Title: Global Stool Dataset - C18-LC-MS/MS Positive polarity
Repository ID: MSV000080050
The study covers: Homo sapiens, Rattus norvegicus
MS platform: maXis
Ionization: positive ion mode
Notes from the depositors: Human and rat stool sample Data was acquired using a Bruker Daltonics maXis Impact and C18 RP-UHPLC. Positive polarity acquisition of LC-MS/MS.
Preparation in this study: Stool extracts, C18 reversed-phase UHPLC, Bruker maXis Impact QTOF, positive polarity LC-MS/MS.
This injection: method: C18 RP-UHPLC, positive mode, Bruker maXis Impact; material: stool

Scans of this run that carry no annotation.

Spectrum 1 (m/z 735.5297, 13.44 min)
mz | Abund
---: | ---:
48.956 | 15
67.927 | 14
101.059 | 24
108.085 | 63
109.095 | 17
115.074 | 61
117.090 | 100
118.093 | 18
137.104 | 80
144.100 | 15
149.079 | 15
157.120 | 64
159.136 | 23
166.128 | 35
175.130 | 92
176.133 | 33
195.149 | 36
204.143 | 44
233.175 | 56
234.174 | 20
251.185 | 21
262.204 | 15
271.183 | 16
284.809 | 16
290.229 | 15
291.214 | 36
309.225 | 43
349.248 | 21
367.212 | 16
367.265 | 19
368.268 | 20
425.304 | 24
426.339 | 15
429.190 | 15
435.265 | 17
599.425 | 15

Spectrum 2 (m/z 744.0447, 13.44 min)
mz | Abund
---: | ---:
108.085 | 23
115.074 | 18
117.090 | 70
137.105 | 15
157.102 | 43
157.118 | 37
175.131 | 69
186.122 | 48
197.112 | 13
215.146 | 14
233.172 | 47
244.158 | 13
291.215 | 14
313.194 | 28
331.205 | 48
371.237 | 13
387.234 | 12
389.248 | 70
390.252 | 16
445.268 | 11
447.288 | 100
448.294 | 18
503.318 | 11
505.333 | 63
506.338 | 17
561.357 | 13
563.373 | 67
564.370 | 22
603.410 | 12
619.401 | 17
621.416 | 49
622.425 | 18
679.457 | 51
680.458 | 16
737.502 | 33
738.502 | 14

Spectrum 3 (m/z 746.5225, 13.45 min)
mz | Abund
---: | ---:
99.082 | 10
115.076 | 28
117.091 | 72
137.106 | 17
157.104 | 37
175.131 | 57
177.119 | 11
186.123 | 28
215.143 | 12
233.173 | 56
255.154 | 14
291.212 | 11
313.196 | 28
331.207 | 44
371.236 | 24
389.246 | 94
390.247 | 19
429.279 | 14
445.268 | 12
447.289 | 100
448.290 | 26
487.317 | 9
503.322 | 19
505.331 | 81
506.334 | 24
561.355 | 11
563.373 | 84
564.378 | 13
603.410 | 11
619.395 | 11
621.415 | 51
622.407 | 25
679.452 | 55
680.459 | 14
737.493 | 36
738.500 | 15

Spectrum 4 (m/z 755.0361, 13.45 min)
mz | Abund
---: | ---:
99.077 | 10
115.075 | 13
117.090 | 60
137.106 | 12
157.103 | 37
175.131 | 64
186.121 | 60
197.111 | 12
215.146 | 20
233.172 | 23
244.160 | 12
255.156 | 19
313.195 | 26
314.199 | 10
331.207 | 29
371.239 | 29
387.228 | 11
389.246 | 74
390.249 | 20
429.278 | 11
445.279 | 11
447.288 | 100
448.291 | 25
487.327 | 12
503.315 | 11
505.329 | 65
506.334 | 25
561.361 | 10
563.372 | 68
564.379 | 23
621.414 | 60
622.408 | 11
679.456 | 40
680.454 | 22
737.494 | 49
738.500 | 13

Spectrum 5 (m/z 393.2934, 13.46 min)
mz | Abund
---: | ---:
121.028 | 6
149.021 | 100
150.025 | 14
151.031 | 3
167.994 | 4
170.988 | 3
281.169 | 5
310.191 | 3
349.175 | 4
393.295 | 16

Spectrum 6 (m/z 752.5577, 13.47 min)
mz | Abund
---: | ---:
115.074 | 13
117.090 | 71
157.103 | 43
157.110 | 21
157.116 | 31
159.132 | 12
175.130 | 74
177.116 | 15
186.122 | 67
215.141 | 22
233.174 | 48
235.157 | 19
291.215 | 17
302.203 | 16
313.194 | 32
329.184 | 14
331.204 | 52
371.236 | 13
389.249 | 100
390.245 | 17
429.271 | 13
445.271 | 13
447.289 | 98
448.290 | 14
505.330 | 72
506.328 | 16
545.360 | 15
561.351 | 14
563.375 | 49
564.368 | 15
619.403 | 22
621.413 | 54
622.418 | 22
679.453 | 37
680.455 | 15
737.495 | 45

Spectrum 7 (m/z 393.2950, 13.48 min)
mz | Abund
---: | ---:
46.942 | 3
121.023 | 7
140.995 | 4
145.015 | 4
149.022 | 100
150.025 | 13
151.030 | 5
167.030 | 7
167.989 | 3
170.991 | 5
173.020 | 3
189.005 | 7
189.034 | 3
264.029 | 3
271.104 | 3
283.124 | 3
379.317 | 3
393.294 | 15

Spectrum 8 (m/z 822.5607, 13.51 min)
mz | Abund
---: | ---:
157.098 | 13
186.123 | 27
206.136 | 18
215.146 | 34
233.167 | 14
313.189 | 27
314.200 | 14
317.218 | 15
342.229 | 21
351.216 | 18
358.345 | 13
389.273 | 19
409.258 | 36
438.285 | 17
447.292 | 21
448.295 | 15
467.312 | 21
467.796 | 27
496.314 | 30
496.824 | 26
497.324 | 19
525.344 | 23
554.366 | 28
554.842 | 15
583.390 | 23
612.416 | 22
612.914 | 25
621.418 | 26
642.427 | 14
643.439 | 18
757.535 | 14
758.019 | 19
786.541 | 18
787.028 | 15
795.534 | 19
822.551 | 100

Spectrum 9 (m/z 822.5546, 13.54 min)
mz | Abund
---: | ---:
97.064 | 8
117.088 | 10
157.100 | 15
161.086 | 8
175.128 | 13
186.124 | 16
244.157 | 17
248.161 | 12
380.240 | 12
380.743 | 14
409.764 | 10
438.283 | 13
438.786 | 13
447.289 | 15
487.303 | 8
496.329 | 23
496.827 | 17
505.329 | 9
525.342 | 18
525.830 | 12
526.370 | 7
554.352 | 15
554.875 | 8
563.374 | 9
574.364 | 10
583.385 | 21
583.906 | 9
611.901 | 9
612.400 | 11
679.463 | 9
680.475 | 10
786.543 | 17
787.045 | 13
788.003 | 9
795.530 | 8
822.553 | 100

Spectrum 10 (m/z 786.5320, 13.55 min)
mz | Abund
---: | ---:
117.087 | 6
176.138 | 5
179.070 | 10
186.117 | 5
187.120 | 5
202.914 | 7
212.137 | 5
233.170 | 6
233.215 | 5
252.270 | 5
258.259 | 5
273.200 | 5
289.247 | 5
302.153 | 5
313.193 | 6
314.203 | 5
363.291 | 7
389.247 | 5
406.903 | 5
410.999 | 5
447.287 | 10
448.300 | 5
467.310 | 5
505.328 | 16
545.341 | 7
563.370 | 6
563.683 | 5
604.413 | 5
621.407 | 11
659.741 | 5
669.256 | 6
757.514 | 7
757.994 | 5
758.491 | 5
784.225 | 5
786.532 | 100

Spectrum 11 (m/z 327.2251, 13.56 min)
mz | Abund
---: | ---:
87.887 | 10
109.106 | 10
121.097 | 8
124.082 | 16
158.961 | 9
165.116 | 8
170.149 | 11
175.988 | 8
184.881 | 8
185.869 | 9
203.127 | 9
207.124 | 9
208.795 | 10
209.148 | 10
210.882 | 11
217.879 | 10
222.865 | 11
231.902 | 11
232.844 | 10
233.903 | 18
236.080 | 10
238.106 | 11
239.885 | 9
242.045 | 10
253.901 | 10
268.110 | 10
268.751 | 10
280.261 | 11
284.057 | 10
285.263 | 9
285.295 | 10
287.158 | 11
325.167 | 11
325.214 | 20
325.325 | 31
327.223 | 100

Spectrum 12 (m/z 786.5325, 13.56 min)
mz | Abund
---: | ---:
115.072 | 7
117.088 | 5
118.097 | 3
121.037 | 3
137.095 | 3
175.130 | 3
186.123 | 5
233.175 | 5
235.158 | 3
237.132 | 3
273.192 | 4
291.220 | 5
331.198 | 4
331.224 | 4
371.241 | 5
389.249 | 9
429.296 | 3
447.284 | 12
448.326 | 3
505.326 | 9
506.328 | 3
511.805 | 3
545.368 | 3
546.361 | 3
563.362 | 10
621.413 | 8
622.413 | 4
679.449 | 5
680.463 | 4
681.466 | 3
728.453 | 3
737.509 | 3
738.480 | 3
784.903 | 3
786.526 | 100

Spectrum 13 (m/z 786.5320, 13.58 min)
mz | Abund
---: | ---:
115.076 | 2
117.089 | 4
157.099 | 3
175.128 | 5
177.119 | 2
179.069 | 2
215.143 | 3
233.169 | 3
244.164 | 3
313.193 | 3
331.214 | 2
371.237 | 2
389.245 | 5
447.288 | 4
448.289 | 2
487.314 | 2
505.328 | 6
506.319 | 2
506.331 | 2
506.345 | 3
545.377 | 2
561.355 | 2
563.377 | 5
564.374 | 3
621.407 | 6
622.421 | 2
623.405 | 2
661.438 | 2
679.452 | 5
680.468 | 2
737.493 | 3
738.492 | 4
782.461 | 2
786.529 | 100

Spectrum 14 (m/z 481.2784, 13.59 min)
mz | Abund
---: | ---:
143.146 | 10
153.048 | 7
162.994 | 11
163.149 | 7
167.983 | 9
173.039 | 10
173.078 | 8
177.092 | 9
180.991 | 7
181.050 | 10
181.119 | 12
188.998 | 10
196.867 | 8
201.885 | 8
212.099 | 9
219.133 | 7
258.138 | 7
273.987 | 9
279.343 | 8
292.124 | 8
305.246 | 10
338.124 | 9
339.232 | 11
341.179 | 9
343.212 | 7
353.234 | 10
368.138 | 9
381.281 | 7
433.322 | 8
443.195 | 8
451.368 | 8
461.422 | 22
479.312 | 7
479.350 | 8
479.413 | 9
481.276 | 100

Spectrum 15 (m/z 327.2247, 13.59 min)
mz | Abund
---: | ---:
55.926 | 8
109.099 | 9
130.118 | 9
131.085 | 9
136.078 | 7
149.117 | 7
172.992 | 7
175.108 | 7
177.166 | 12
184.889 | 9
186.078 | 7
187.863 | 8
190.123 | 9
201.005 | 8
202.063 | 9
209.117 | 9
210.888 | 7
212.030 | 7
234.912 | 7
235.915 | 9
243.877 | 7
244.771 | 10
245.107 | 9
256.271 | 7
257.158 | 8
259.161 | 7
266.206 | 8
283.113 | 9
284.295 | 11
285.277 | 7
299.096 | 7
308.237 | 7
325.205 | 7
325.329 | 10
325.362 | 11
327.223 | 100

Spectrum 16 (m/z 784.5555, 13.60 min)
mz | Abund
---: | ---:
99.081 | 21
115.072 | 22
117.091 | 58
137.102 | 24
157.102 | 30
157.116 | 25
175.132 | 78
179.068 | 24
186.121 | 42
204.151 | 21
206.138 | 30
233.171 | 56
255.153 | 21
291.216 | 20
302.208 | 29
313.198 | 29
331.203 | 51
387.229 | 28
389.247 | 100
390.247 | 20
447.287 | 70
448.294 | 20
487.320 | 30
503.312 | 23
505.332 | 54
506.315 | 41
561.353 | 23
563.367 | 73
564.377 | 45
619.401 | 20
621.408 | 62
679.455 | 46
680.462 | 26
719.481 | 25
737.502 | 49
738.494 | 19

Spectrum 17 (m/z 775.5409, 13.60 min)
mz | Abund
---: | ---:
108.083 | 17
117.088 | 35
121.027 | 19
157.103 | 37
157.121 | 28
175.131 | 70
177.119 | 17
179.070 | 15
186.120 | 40
206.129 | 16
215.140 | 19
233.172 | 49
234.180 | 16
244.155 | 17
273.161 | 15
291.211 | 16
313.195 | 50
331.203 | 40
389.247 | 76
390.254 | 16
429.282 | 25
447.287 | 100
448.290 | 15
503.312 | 26
505.329 | 86
546.355 | 17
561.345 | 21
563.370 | 63
564.385 | 16
619.388 | 19
621.413 | 80
622.419 | 27
679.454 | 68
680.458 | 18
737.497 | 41
738.499 | 26

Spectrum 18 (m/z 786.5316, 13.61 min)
mz | Abund
---: | ---:
115.074 | 2
117.089 | 3
118.092 | 1
157.100 | 3
157.120 | 2
175.129 | 5
179.068 | 1
186.122 | 3
206.134 | 1
215.141 | 3
233.170 | 1
273.189 | 1
313.190 | 2
331.204 | 1
332.208 | 2
371.238 | 2
389.249 | 5
390.255 | 1
447.287 | 6
448.288 | 1
503.312 | 2
505.329 | 6
506.326 | 2
507.342 | 2
563.369 | 5
564.374 | 1
565.372 | 1
619.381 | 1
621.413 | 3
679.455 | 4
680.456 | 1
719.477 | 1
735.471 | 1
737.491 | 3
738.493 | 1
786.531 | 100

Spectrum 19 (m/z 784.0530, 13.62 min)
mz | Abund
---: | ---:
99.080 | 13
115.074 | 19
117.092 | 59
157.101 | 48
157.120 | 30
175.130 | 75
176.134 | 13
186.121 | 61
215.143 | 28
233.170 | 39
234.173 | 29
244.163 | 11
291.210 | 14
313.193 | 40
331.204 | 27
371.233 | 12
372.244 | 14
389.245 | 100
390.252 | 23
429.273 | 22
445.271 | 13
447.290 | 88
448.286 | 16
503.311 | 18
505.327 | 84
506.328 | 29
545.368 | 11
563.373 | 76
564.371 | 21
621.411 | 37
622.415 | 23
679.454 | 40
680.458 | 18
735.478 | 12
737.498 | 50
738.503 | 15

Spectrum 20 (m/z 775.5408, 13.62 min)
mz | Abund
---: | ---:
99.079 | 13
115.074 | 28
117.089 | 79
157.101 | 35
157.121 | 47
159.134 | 17
175.131 | 77
186.120 | 44
197.111 | 16
215.137 | 16
233.172 | 51
255.152 | 17
313.195 | 26
331.206 | 47
332.206 | 16
371.232 | 21
389.247 | 74
390.249 | 29
447.289 | 100
448.288 | 30
503.317 | 27
505.328 | 77
506.335 | 20
545.365 | 17
561.352 | 13
563.369 | 68
564.380 | 24
619.398 | 14
620.407 | 15
621.409 | 67
622.416 | 35
677.438 | 17
679.452 | 51
680.446 | 13
737.493 | 44
738.498 | 21

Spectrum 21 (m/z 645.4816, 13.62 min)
mz | Abund
---: | ---:
73.094 | 7
133.089 | 6
146.086 | 9
158.078 | 10
168.104 | 7
169.049 | 6
173.136 | 6
175.129 | 7
181.042 | 6
181.071 | 6
184.889 | 7
210.092 | 8
242.871 | 6
263.169 | 6
329.235 | 6
331.707 | 6
344.218 | 7
345.270 | 6
348.142 | 7
419.297 | 6
428.979 | 7
462.931 | 7
475.335 | 6
476.653 | 9
505.350 | 6
555.042 | 6
577.347 | 10
583.894 | 6
593.463 | 6
594.150 | 7
602.445 | 8
604.325 | 7
628.177 | 6
629.486 | 6
643.429 | 8
645.488 | 100

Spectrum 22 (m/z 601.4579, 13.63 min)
mz | Abund
---: | ---:
134.091 | 3
137.097 | 4
153.058 | 3
157.150 | 3
175.134 | 4
181.941 | 3
196.975 | 2
207.121 | 2
213.009 | 2
215.080 | 3
217.014 | 2
217.111 | 2
233.169 | 3
242.163 | 3
259.955 | 2
270.249 | 3
289.152 | 3
323.154 | 3
340.155 | 3
340.981 | 3
349.178 | 3
374.239 | 2
375.258 | 2
421.204 | 3
430.301 | 4
438.779 | 2
451.296 | 2
463.946 | 2
505.301 | 2
512.457 | 3
516.994 | 2
535.111 | 3
554.291 | 3
571.425 | 3
585.591 | 3
601.460 | 100

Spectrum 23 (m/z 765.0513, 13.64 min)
mz | Abund
---: | ---:
97.070 | 13
108.086 | 62
115.074 | 35
116.072 | 17
117.090 | 53
122.028 | 13
133.085 | 23
137.104 | 28
157.122 | 24
158.127 | 13
159.135 | 15
166.124 | 53
175.130 | 100
176.132 | 29
195.141 | 23
204.145 | 18
215.177 | 16
231.149 | 28
233.171 | 65
251.183 | 24
258.157 | 12
263.808 | 15
289.199 | 14
291.210 | 34
292.221 | 14
300.976 | 12
309.219 | 14
340.129 | 13
367.265 | 12
367.722 | 13
407.300 | 13
425.305 | 13
483.342 | 13
624.068 | 12
642.465 | 14
699.439 | 12

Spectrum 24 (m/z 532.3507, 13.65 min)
mz | Abund
---: | ---:
154.053 | 29
174.071 | 84
176.112 | 36
176.135 | 35
177.118 | 36
180.091 | 36
193.009 | 31
203.089 | 29
204.095 | 31
249.060 | 60
262.129 | 29
270.135 | 32
285.997 | 29
309.102 | 30
329.249 | 30
331.218 | 30
342.204 | 30
351.228 | 34
389.249 | 34
409.257 | 91
447.281 | 100
481.244 | 30
503.901 | 30
505.329 | 46
520.247 | 35
530.010 | 35
530.368 | 44

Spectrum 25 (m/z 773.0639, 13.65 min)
mz | Abund
---: | ---:
108.085 | 16
115.075 | 29
117.090 | 87
137.105 | 14
157.105 | 36
157.116 | 33
175.131 | 80
186.122 | 37
215.139 | 18
215.163 | 16
233.172 | 69
244.168 | 19
291.213 | 15
313.194 | 26
331.207 | 50
332.201 | 13
371.233 | 23
389.244 | 80
390.244 | 19
429.282 | 14
445.269 | 18
447.286 | 100
448.288 | 20
503.309 | 25
505.330 | 81
506.331 | 22
561.352 | 17
563.370 | 86
564.381 | 15
619.393 | 14
621.411 | 68
622.416 | 23
679.451 | 59
680.452 | 23
737.490 | 42
738.495 | 17

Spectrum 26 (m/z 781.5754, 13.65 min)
mz | Abund
---: | ---:
108.084 | 19
115.073 | 15
117.090 | 54
157.101 | 58
157.118 | 41
175.131 | 63
177.115 | 15
186.121 | 65
215.142 | 50
233.171 | 51
235.152 | 15
244.162 | 22
273.182 | 13
313.193 | 19
331.206 | 39
371.235 | 16
389.244 | 57
390.247 | 14
429.278 | 12
445.273 | 14
447.288 | 100
448.295 | 25
487.321 | 14
503.315 | 20
505.330 | 90
506.335 | 19
561.355 | 22
563.370 | 79
564.382 | 12
621.410 | 49
622.416 | 18
677.435 | 12
679.453 | 52
680.455 | 17
737.492 | 37
738.491 | 12

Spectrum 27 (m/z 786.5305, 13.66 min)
mz | Abund
---: | ---:
115.075 | 1
117.090 | 3
157.101 | 1
157.119 | 1
175.130 | 3
177.117 | 1
186.120 | 3
215.141 | 1
233.170 | 1
244.162 | 1
255.154 | 1
273.182 | 1
313.191 | 1
314.199 | 1
331.204 | 1
371.235 | 1
389.245 | 4
390.249 | 1
447.287 | 5
448.292 | 1
503.313 | 1
505.331 | 5
506.328 | 1
545.355 | 1
561.349 | 1
563.371 | 3
564.373 | 1
565.384 | 1
619.397 | 1
621.412 | 3
622.410 | 2
679.455 | 3
680.447 | 1
737.494 | 2
738.498 | 1
786.531 | 100

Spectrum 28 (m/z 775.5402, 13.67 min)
mz | Abund
---: | ---:
115.074 | 20
117.089 | 66
157.102 | 51
157.118 | 39
159.134 | 11
175.130 | 64
186.121 | 40
197.114 | 10
215.146 | 10
233.169 | 36
255.152 | 13
291.213 | 11
313.194 | 24
331.206 | 27
371.237 | 21
387.233 | 12
389.247 | 81
390.247 | 22
429.273 | 15
445.278 | 9
447.286 | 100
448.290 | 15
487.320 | 15
503.318 | 12
505.330 | 66
506.330 | 22
561.349 | 12
563.366 | 61
564.380 | 17
619.399 | 10
621.412 | 51
622.413 | 24
679.453 | 44
680.450 | 15
737.492 | 32
738.500 | 16

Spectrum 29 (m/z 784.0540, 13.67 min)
mz | Abund
---: | ---:
99.080 | 12
115.072 | 17
117.090 | 61
157.118 | 37
175.130 | 75
186.120 | 62
215.144 | 28
233.173 | 39
244.162 | 14
255.155 | 11
273.177 | 19
291.211 | 13
313.195 | 25
331.205 | 35
371.235 | 14
387.232 | 10
389.245 | 96
390.251 | 18
429.277 | 14
445.271 | 15
447.287 | 100
448.290 | 22
503.316 | 15
505.329 | 89
506.331 | 22
545.353 | 10
561.353 | 12
563.368 | 83
564.371 | 23
621.412 | 89
622.410 | 26
677.437 | 14
679.452 | 60
680.454 | 18
737.493 | 41
738.497 | 13

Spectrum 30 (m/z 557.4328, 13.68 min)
mz | Abund
---: | ---:
128.076 | 3
148.981 | 2
171.029 | 3
180.096 | 2
189.004 | 3
191.012 | 2
194.087 | 2
218.040 | 2
241.044 | 2
242.839 | 2
249.034 | 2
260.156 | 3
269.090 | 2
284.801 | 3
285.832 | 2
302.833 | 2
330.123 | 2
341.204 | 2
380.020 | 3
397.871 | 3
400.771 | 3
404.185 | 3
425.765 | 3
425.868 | 3
427.826 | 3
437.231 | 2
471.416 | 2
514.294 | 3
515.391 | 3
532.397 | 3
538.007 | 2
555.289 | 3
555.373 | 5
555.388 | 4
555.538 | 3
557.430 | 100

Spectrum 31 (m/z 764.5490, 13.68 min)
mz | Abund
---: | ---:
87.046 | 8
99.076 | 13
101.056 | 8
101.095 | 8
108.084 | 42
115.074 | 32
117.089 | 98
118.096 | 12
133.082 | 9
137.104 | 33
147.121 | 8
157.120 | 37
158.124 | 22
166.126 | 31
167.123 | 9
173.118 | 10
175.131 | 100
176.138 | 16
195.146 | 8
215.160 | 10
224.179 | 8
231.154 | 10
233.171 | 53
247.822 | 11
251.184 | 20
260.147 | 8
309.227 | 21
320.742 | 8
340.192 | 8
349.253 | 14
351.253 | 8
367.265 | 18
405.276 | 8
425.294 | 9
483.344 | 25
548.654 | 8

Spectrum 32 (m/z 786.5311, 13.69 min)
mz | Abund
---: | ---:
115.074 | 1
117.089 | 2
157.100 | 1
157.113 | 1
175.130 | 2
177.113 | 1
186.120 | 2
206.136 | 1
215.140 | 1
233.171 | 2
244.163 | 1
313.193 | 1
331.207 | 2
371.235 | 1
387.229 | 1
389.246 | 4
390.251 | 1
429.277 | 1
447.287 | 6
448.288 | 2
503.314 | 1
505.329 | 5
506.330 | 2
561.357 | 1
563.370 | 4
564.376 | 1
565.374 | 1
619.392 | 1
621.411 | 5
622.412 | 1
677.436 | 1
679.455 | 3
680.457 | 1
737.496 | 3
738.496 | 1
786.532 | 100

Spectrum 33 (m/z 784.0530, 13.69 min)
mz | Abund
---: | ---:
115.074 | 15
117.089 | 46
157.102 | 35
175.130 | 52
186.121 | 42
206.136 | 16
215.144 | 23
233.171 | 43
244.164 | 13
255.152 | 11
273.185 | 16
291.214 | 9
313.193 | 20
331.206 | 19
371.236 | 14
389.246 | 62
390.248 | 21
429.279 | 15
445.267 | 9
447.287 | 100
448.291 | 21
503.317 | 16
505.328 | 79
506.329 | 19
507.325 | 13
561.359 | 16
563.366 | 65
564.371 | 24
619.396 | 9
621.409 | 66
622.415 | 22
623.426 | 8
679.450 | 45
680.458 | 18
737.490 | 35
738.497 | 19

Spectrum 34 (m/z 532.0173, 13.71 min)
mz | Abund
---: | ---:
101.054 | 12
152.974 | 13
155.068 | 12
156.075 | 15
174.073 | 13
175.135 | 22
183.018 | 13
203.067 | 19
203.092 | 16
229.143 | 14
231.050 | 15
233.078 | 13
233.166 | 18
248.047 | 12
249.062 | 14
261.119 | 15
307.140 | 15
313.196 | 18
332.228 | 14
337.261 | 14
380.237 | 17
389.257 | 30
390.256 | 15
409.261 | 16
409.762 | 17
413.327 | 16
423.193 | 13
447.287 | 30
463.257 | 12
467.808 | 16
486.362 | 12
512.432 | 25
532.014 | 100

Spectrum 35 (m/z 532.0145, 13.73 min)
mz | Abund
---: | ---:
102.040 | 15
137.097 | 13
141.054 | 12
145.045 | 11
165.092 | 12
174.065 | 20
175.060 | 12
211.020 | 17
225.033 | 11
227.125 | 12
261.125 | 11
299.136 | 11
307.176 | 13
322.192 | 11
329.252 | 15
351.713 | 12
389.249 | 22
409.239 | 12
410.780 | 11
428.159 | 12
447.291 | 18
467.766 | 11
481.294 | 12
505.308 | 11
529.381 | 31
530.386 | 17
532.018 | 100

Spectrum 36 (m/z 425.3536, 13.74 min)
mz | Abund
---: | ---:
129.000 | 1
131.001 | 1
137.127 | 1
144.994 | 1
151.872 | 1
153.024 | 1
158.993 | 2
168.986 | 1
170.989 | 1
172.983 | 1
176.983 | 1
181.007 | 1
181.052 | 1
183.049 | 1
184.983 | 1
185.008 | 1
187.002 | 1
188.006 | 1
189.005 | 1
193.075 | 1
194.070 | 1
199.018 | 1
207.093 | 1
223.099 | 1
241.059 | 1
262.927 | 1
267.085 | 1
273.227 | 1
282.093 | 1
349.050 | 1
352.382 | 1
355.197 | 1
359.199 | 1
409.146 | 1
411.263 | 2
425.354 | 100

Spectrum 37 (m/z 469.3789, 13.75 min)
mz | Abund
---: | ---:
118.971 | 2
138.067 | 2
142.934 | 2
162.129 | 2
162.900 | 2
168.062 | 2
172.046 | 2
173.004 | 2
179.057 | 2
228.019 | 2
235.090 | 2
237.011 | 2
241.071 | 2
247.067 | 2
269.220 | 2
275.106 | 2
295.048 | 2
301.033 | 2
317.879 | 2
332.908 | 2
335.135 | 2
342.169 | 2
352.371 | 2
397.086 | 2
411.360 | 2
414.296 | 2
422.174 | 2
424.297 | 2
426.408 | 2
427.344 | 2
446.039 | 2
449.236 | 2
449.328 | 2
467.523 | 2
467.842 | 2
469.378 | 100

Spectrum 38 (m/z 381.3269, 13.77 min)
mz | Abund
---: | ---:
97.060 | 6
111.035 | 7
128.145 | 6
141.013 | 6
142.004 | 7
142.944 | 5
147.010 | 8
182.878 | 8
183.040 | 6
184.880 | 9
185.040 | 5
194.994 | 6
195.066 | 6
198.011 | 5
198.129 | 7
204.966 | 7
205.100 | 6
215.082 | 6
217.195 | 6
229.179 | 8
235.234 | 9
245.106 | 6
246.059 | 7
249.150 | 6
254.139 | 8
254.274 | 9
271.063 | 7
282.157 | 6
287.187 | 6
291.159 | 6
315.145 | 7
339.188 | 6
341.211 | 6
345.228 | 6
365.107 | 6
381.325 | 100

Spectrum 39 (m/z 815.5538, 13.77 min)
mz | Abund
---: | ---:
115.072 | 12
117.089 | 17
157.120 | 20
175.129 | 24
179.066 | 17
186.121 | 9
187.125 | 10
215.139 | 11
228.816 | 11
234.177 | 10
273.184 | 13
331.202 | 9
389.250 | 17
400.253 | 9
409.266 | 10
409.754 | 10
438.280 | 20
438.786 | 11
439.279 | 13
447.280 | 14
466.279 | 10
467.301 | 22
496.316 | 16
496.813 | 12
505.328 | 32
525.335 | 9
525.848 | 17
545.371 | 9
554.370 | 9
563.367 | 10
583.372 | 12
621.399 | 10
622.408 | 14
679.447 | 21
737.490 | 9
815.549 | 100

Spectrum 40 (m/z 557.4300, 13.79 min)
mz | Abund
---: | ---:
108.080 | 14
120.987 | 10
128.948 | 9
155.051 | 9
159.144 | 11
169.105 | 8
185.879 | 9
189.006 | 10
191.017 | 8
191.036 | 9
193.000 | 11
209.125 | 9
219.178 | 11
233.056 | 9
243.851 | 9
251.058 | 9
256.294 | 12
278.297 | 10
282.731 | 10
315.159 | 9
318.286 | 8
321.144 | 13
338.104 | 10
345.214 | 8
348.271 | 9
363.203 | 8
371.232 | 10
385.073 | 11
421.215 | 9
425.100 | 8
447.317 | 11
482.236 | 11
554.320 | 11
555.228 | 11
555.377 | 13
557.429 | 100
